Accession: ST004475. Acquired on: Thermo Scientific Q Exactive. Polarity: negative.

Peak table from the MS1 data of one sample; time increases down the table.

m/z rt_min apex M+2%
96.009 7.57 3.3e4 -
134.866 7.58 3.5e5 -
173.057 7.58 6.3e4 -
100.004 7.59 7.1e4 -
241.012 7.59 3.7e4 -
132.965 7.60 3.4e5 -
308.072 7.60 1.5e5 -
236.988 7.60 3.5e4 -
367.998 7.60 3.4e4 -
141.071 7.61 3.5e5 -
321.087 7.61 9.4e4 -
272.089 7.61 8.0e4 -
243.124 7.61 5.4e4 -
133.063 7.62 3.6e5 -
71.014 7.62 1.9e5 -
217.992 7.62 3.4e4 -
72.993 7.63 1.2e5 -
111.947 7.63 4.0e4 -
279.035 7.63 3.8e4 -
328.058 7.64 3.6e5 6
116.007 7.64 8.7e4 -
413.170 7.64 5.7e4 -
304.061 7.64 3.4e4 -
140.963 7.66 3.6e5 -
353.149 7.66 4.1e4 -
135.019 7.68 3.4e5 -
159.011 7.68 6.7e4 -
432.043 7.68 3.4e4 -
140.963 7.69 3.7e5 -
350.040 7.69 8.7e4 -
95.952 7.70 6.6e4 -
410.062 7.70 4.5e4 -
372.022 7.70 3.6e4 -
403.556 7.72 4.2e4 -
176.984 7.75 3.3e4 -
79.957 7.78 9.3e4 -
122.025 7.78 7.9e4 -
133.064 7.79 2.1e5 -
125.855 7.80 1.0e5 -
121.032 7.80 5.0e4 -
139.077 7.80 3.4e4 -
83.001 7.83 4.4e4 -
133.033 7.83 3.3e4 -
101.981 7.84 4.2e4 -
270.942 7.85 6.0e4 -
141.071 7.86 3.7e5 -
247.971 7.87 1.0e5 -
140.963 7.88 3.7e5 -
132.966 7.88 2.2e5 -
249.966 7.89 4.7e4 -
88.040 7.90 1.1e5 -
145.971 7.90 3.6e4 -
123.859 7.92 1.3e5 -
123.946 7.93 1.4e5 -
125.945 7.93 1.1e5 -
236.015 7.93 3.6e4 -
142.051 7.94 4.4e4 -
140.963 7.96 3.5e5 -
132.965 7.96 1.4e5 -
123.858 7.96 1.4e5 -
125.855 7.96 1.1e5 -
182.043 7.96 5.6e4 -
118.994 7.96 3.9e4 -
112.041 7.98 1.1e5 -
143.991 8.03 1.4e5 -
188.939 8.03 4.5e4 -
141.070 8.04 3.6e5 -
123.946 8.04 1.4e5 -
162.960 8.04 1.0e5 -
228.932 8.04 7.0e4 -
204.971 8.08 1.5e5 -
310.935 8.08 4.2e4 -
123.858 8.12 1.5e5 -
125.854 8.12 1.1e5 -
132.965 8.12 9.5e4 -
286.974 8.14 6.7e4 -
141.070 8.15 3.8e5 -
122.025 8.16 6.3e4 -
169.850 8.18 1.5e5 -
328.984 8.19 4.4e4 -
246.981 8.20 1.4e5 -
175.036 8.20 3.3e4 -
140.964 8.21 3.4e5 -
132.966 8.22 8.8e4 -
83.049 8.22 5.5e4 -
247.093 8.24 4.0e4 -
404.057 8.26 4.3e4 -
217.108 8.26 4.1e4 -
413.124 8.27 8.9e4 -
206.058 8.27 6.6e4 -
273.134 8.27 4.5e4 -
606.074 8.28 1.5e5 -
302.533 8.28 8.2e4 -
122.025 8.28 7.1e4 -
219.562 8.28 4.9e4 -
403.555 8.29 2.1e5 -
83.049 8.29 5.7e4 -
382.550 8.30 1.7e5 -
304.115 8.30 1.3e5 -
217.108 8.30 5.0e4 -
383.052 8.30 4.0e4 -
277.129 8.32 7.0e4 -
133.064 8.32 6.5e4 -
171.848 8.32 5.1e4 -
224.023 8.32 3.7e4 -
289.129 8.33 3.6e4 -
233.103 8.34 5.9e4 -
141.000 8.34 3.4e4 -
167.851 8.35 1.2e5 -
335.065 8.35 4.8e4 -
83.001 8.36 6.1e4 -
141.070 8.37 3.7e5 -
96.990 8.37 6.2e4 -
83.050 8.38 3.9e4 -
240.938 8.38 3.4e4 -
121.032 8.39 6.3e4 -
97.960 8.39 4.9e4 -
98.956 8.40 3.0e5 -
200.945 8.40 1.9e5 -
178.963 8.40 1.3e5 -
118.942 8.40 9.2e4 -
216.909 8.40 6.6e4 -
260.873 8.40 5.2e4 -
238.891 8.40 3.7e4 -
194.928 8.40 3.3e4 -
282.948 8.41 8.9e4 -
98.964 8.41 4.7e4 -
181.938 8.41 3.7e4 -
124.984 8.42 4.4e4 -
182.920 8.43 4.8e4 -
182.922 8.45 1.0e5 -
118.994 8.45 3.9e4 -
189.052 8.47 5.3e4 -
256.996 8.48 4.3e4 -
121.039 8.48 3.8e4 -
123.858 8.49 1.6e5 -
125.855 8.49 1.3e5 -
203.023 8.50 4.5e4 -
141.071 8.51 3.8e5 -
123.946 8.51 1.6e5 -
110.985 8.52 1.7e5 -
125.945 8.52 1.2e5 -
613.140 8.52 3.3e4 -
141.070 8.53 3.3e5 -
140.963 8.53 2.9e5 -
78.959 8.53 1.5e5 -
123.858 8.54 1.5e5 -
125.854 8.54 1.2e5 -
140.963 8.55 3.7e5 -
140.964 8.57 3.6e5 -
179.038 8.57 2.3e5 -
105.955 8.58 1.8e5 -
121.073 8.58 3.2e4 -
123.946 8.59 1.5e5 -
125.945 8.59 1.2e5 -
220.996 8.59 4.6e4 -
140.963 8.60 3.5e5 -
346.056 8.60 2.6e5 -
383.052 8.60 9.5e4 -
219.562 8.60 8.1e4 -
119.077 8.60 4.3e4 -
440.132 8.61 3.4e4 -
606.074 8.63 3.8e5 5
628.056 8.63 5.4e4 -
202.026 8.63 3.7e4 -
105.955 8.64 2.0e5 -
122.033 8.64 1.9e5 -
302.533 8.64 8.5e4 -
156.998 8.64 4.3e4 -
118.994 8.64 3.4e4 -
83.001 8.65 3.6e4 -
141.070 8.67 3.5e5 -
123.947 8.67 1.5e5 -
125.945 8.67 1.2e5 -
121.032 8.67 5.3e4 -
174.016 8.68 7.7e4 -
175.025 8.68 4.9e4 -
123.946 8.69 1.4e5 -
154.062 8.71 1.8e5 -
217.072 8.71 5.9e4 -
140.963 8.72 3.5e5 -
123.858 8.72 1.5e5 -
125.854 8.72 1.2e5 -
684.084 8.72 3.4e4 -
540.053 8.73 1.7e5 -
118.993 8.73 4.8e4 -
744.104 8.73 4.6e4 -
134.866 8.76 2.7e5 -
106.041 8.79 1.7e5 -
271.998 8.79 9.5e4 -
159.887 8.79 7.2e4 -
156.998 8.79 4.0e4 -
337.001 8.80 4.2e4 -
105.955 8.82 2.7e5 -
140.962 8.82 1.6e5 -
125.855 8.82 8.0e4 -
141.071 8.85 3.5e5 -
123.946 8.85 1.6e5 -
125.945 8.85 1.2e5 -
161.936 8.85 6.4e4 -
184.919 8.85 6.2e4 -
119.076 8.85 4.7e4 -
201.025 8.86 2.9e5 -
174.992 8.86 2.7e5 -
92.025 8.86 7.8e4 -
218.006 8.87 1.4e5 -
299.006 8.87 8.0e4 -
613.140 8.87 7.8e4 -
156.998 8.87 3.7e4 -
270.003 8.88 2.4e5 -
182.921 8.88 1.2e5 -
217.108 8.88 3.9e4 -
140.963 8.89 3.5e5 -
156.912 8.89 8.4e4 -
151.026 8.90 8.0e4 -
123.947 8.91 1.2e5 -
125.946 8.91 8.8e4 -
156.998 8.91 3.6e4 -
119.077 8.91 3.6e4 -
105.955 8.92 3.1e5 -
85.029 8.92 2.6e5 -
111.009 8.92 1.4e5 -
118.927 8.92 4.1e4 -
112.923 8.92 3.6e4 -
182.921 8.93 1.2e5 -
587.029 8.94 8.5e4 -
132.982 8.94 6.8e4 -
203.930 8.94 5.8e4 -
323.029 8.94 5.4e4 -
141.921 8.94 4.7e4 -
236.879 8.95 3.4e5 -
187.905 8.95 1.1e5 -
181.917 8.96 6.7e4 -
269.889 8.96 4.9e4 -
238.877 8.97 3.1e5 -
144.916 8.97 1.2e5 -
100.926 8.97 1.1e5 -
148.950 8.97 6.1e4 -
271.888 8.97 4.1e4 -
158.911 8.97 3.4e4 -
141.071 8.98 2.7e5 -
165.019 8.98 2.1e5 -
123.946 8.98 1.4e5 -
125.945 8.98 1.0e5 -
105.955 9.00 3.1e5 -
97.931 9.00 6.3e4 -
128.045 9.00 4.8e4 -
182.922 9.02 9.9e4 -
179.919 9.03 1.4e5 -
203.056 9.03 7.1e4 -
205.072 9.04 1.3e5 -
123.946 9.04 1.2e5 -
240.876 9.04 6.6e4 -
175.025 9.05 9.5e4 -
189.040 9.05 7.0e4 -
161.045 9.06 3.1e5 -
140.964 9.06 2.4e5 -
173.045 9.06 1.2e5 -
217.836 9.07 2.2e5 -
131.035 9.08 2.6e5 -
191.056 9.08 8.5e4 -
96.976 9.09 1.3e5 -
297.107 9.09 7.4e4 -
115.004 9.10 2.7e5 -
141.070 9.10 2.3e5 -
98.972 9.10 1.9e5 -
319.089 9.10 3.3e4 -
159.030 9.11 3.3e4 -
304.061 9.12 5.8e4 -
140.963 9.13 2.2e5 -
123.027 9.15 1.8e5 -
198.954 9.16 4.3e4 -
205.035 9.17 4.8e4 -
141.071 9.18 1.8e5 -
177.040 9.18 7.3e4 -
140.963 9.20 2.3e5 -
125.855 9.22 9.3e4 -
166.975 9.23 2.9e5 -
259.022 9.23 5.9e4 -
83.001 9.23 4.4e4 -
162.893 9.25 5.8e4 -
169.985 9.25 4.3e4 -
448.004 9.26 4.5e4 -
159.894 9.26 4.0e4 -
118.994 9.28 4.0e4 -
156.895 9.28 3.4e4 -
505.979 9.30 1.9e5 -
252.988 9.31 4.9e4 -
160.893 9.31 3.6e4 -
123.946 9.34 1.1e5 -
125.945 9.34 8.3e4 -
105.955 9.35 3.0e5 -
425.081 9.36 5.5e4 -
338.067 9.36 5.1e4 -
171.911 9.37 6.0e4 -
123.947 9.39 1.0e5 -
125.945 9.39 7.5e4 -
115.921 9.39 6.2e4 -
118.925 9.39 3.4e4 -
159.939 9.40 3.8e5 30
194.906 9.40 1.5e5 -
182.922 9.40 1.1e5 -
410.563 9.40 7.6e4 -
161.914 9.40 7.4e4 -
135.895 9.40 3.8e4 -
236.953 9.40 3.7e4 -
162.934 9.40 3.3e4 -
134.895 9.41 3.4e5 -
117.929 9.41 2.6e5 -
136.892 9.41 1.1e5 -
118.927 9.41 6.9e4 -
156.945 9.41 5.6e4 -
162.931 9.41 4.2e4 -
114.934 9.42 1.2e5 -
184.986 9.42 8.6e4 -
140.964 9.43 2.3e5 -
123.858 9.43 1.1e5 -
125.855 9.43 8.2e4 -
179.038 9.44 2.7e5 -
142.925 9.44 6.1e4 -
125.945 9.49 7.7e4 -
182.921 9.52 9.1e4 -
123.858 9.53 8.3e4 -
125.854 9.53 6.7e4 -
289.115 9.54 4.8e4 -
182.921 9.55 8.1e4 -
105.955 9.58 2.6e5 -
141.071 9.58 2.3e5 -
123.946 9.58 8.7e4 -
182.922 9.60 7.2e4 -
156.999 9.60 6.2e4 -
744.083 9.63 9.1e4 -
372.040 9.64 1.6e5 -
622.991 9.66 4.1e4 -
113.025 9.67 1.4e5 -
83.049 9.67 3.8e4 -
141.071 9.69 2.1e5 -
175.025 9.69 1.2e5 -
601.009 9.69 1.2e5 -
323.029 9.69 4.6e4 -
119.077 9.69 3.9e4 -
402.995 9.70 3.9e5 -
300.001 9.71 4.8e4 -
140.964 9.72 2.2e5 -
88.988 9.73 3.3e5 -
83.001 9.73 4.5e4 -
118.993 9.73 4.0e4 -
265.042 9.75 1.1e5 -
259.022 9.76 1.2e5 -
262.032 9.76 4.3e4 -
97.001 9.78 9.5e4 -
96.939 9.79 1.3e5 -
217.016 9.79 7.2e4 -
190.935 9.79 3.6e4 -
141.070 9.81 2.0e5 -
156.998 9.81 5.9e4 -
527.970 9.83 1.3e5 -
252.491 9.83 1.1e5 -
603.966 9.84 3.6e4 -
273.002 9.85 1.2e5 -
625.948 9.85 4.6e4 -
125.855 9.85 4.3e4 -
118.994 9.86 3.8e4 -
78.937 9.86 3.3e4 -
111.009 9.88 2.7e5 -
141.070 9.88 2.1e5 -
156.998 9.88 5.8e4 -
83.049 9.89 4.6e4 -
78.981 9.89 3.7e4 -
123.858 9.92 6.1e4 -
198.918 9.95 4.2e4 -
336.887 9.96 5.9e4 -
194.946 9.97 2.7e5 -
105.955 9.97 1.5e5 -
238.910 9.97 3.4e4 -
98.974 10.00 8.2e4 -
314.905 10.01 5.8e4 -
282.958 10.01 5.0e4 -
164.021 10.03 8.9e4 -
216.928 10.05 1.9e5 -
176.936 10.05 1.1e5 -
298.931 10.08 6.6e4 -
123.947 10.09 5.5e4 -
140.963 10.10 1.6e5 -
156.999 10.12 6.2e4 -
141.071 10.14 2.1e5 -
174.947 10.16 1.2e5 -
159.965 10.16 8.7e4 -
140.964 10.17 2.2e5 -
96.939 10.17 1.3e5 -
402.995 10.17 6.4e4 -
78.936 10.17 3.6e4 -
482.961 10.20 1.4e5 -
122.033 10.22 1.8e5 -
141.070 10.25 1.6e5 -
425.146 10.25 3.4e4 -
140.963 10.27 2.2e5 -
118.993 10.27 4.0e4 -
156.999 10.28 5.6e4 -
362.039 10.30 4.1e4 -
